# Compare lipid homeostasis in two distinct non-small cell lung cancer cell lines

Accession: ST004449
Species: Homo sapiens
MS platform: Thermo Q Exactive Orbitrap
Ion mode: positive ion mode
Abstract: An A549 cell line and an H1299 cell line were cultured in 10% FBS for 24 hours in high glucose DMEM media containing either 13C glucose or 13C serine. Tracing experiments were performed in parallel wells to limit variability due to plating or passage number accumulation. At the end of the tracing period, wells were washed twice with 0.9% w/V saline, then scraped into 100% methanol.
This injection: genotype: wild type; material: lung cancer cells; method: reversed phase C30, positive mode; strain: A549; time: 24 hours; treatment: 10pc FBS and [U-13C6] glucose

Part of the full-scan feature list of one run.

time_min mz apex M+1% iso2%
34.12 441.188 2.7e5 - -
34.12 755.743 2.4e5 - -
34.15 477.167 2.0e5 - -
34.20 695.549 2.4e5 47 -
34.24 499.245 2.4e5 - -
34.25 727.714 5.5e5 - -
34.27 897.654 2.8e5 - -
34.27 534.234 2.3e5 - -
34.28 567.215 3.1e5 - -
34.30 764.678 2.6e5 - -
34.34 742.579 2.5e5 - -
34.35 459.157 2.5e5 - -
34.35 467.262 2.3e5 - -
34.40 226.951 4.0e5 - -
34.44 715.633 2.1e5 - -
34.45 799.739 2.6e5 - -
34.47 463.389 3.3e5 - -
34.54 815.735 3.1e5 - -
34.63 242.925 2.1e5 - -
34.67 382.316 3.6e5 - -
34.70 513.843 2.8e5 - -
34.73 795.709 2.3e5 - -
34.76 726.711 1.1e6 - -
34.76 791.735 3.4e5 - -
34.76 812.707 2.2e5 - -
34.77 789.721 2.6e5 - -
34.80 719.621 2.4e5 - -
34.82 811.704 4.1e5 - -
35.80 223.059 2.1e5 - -
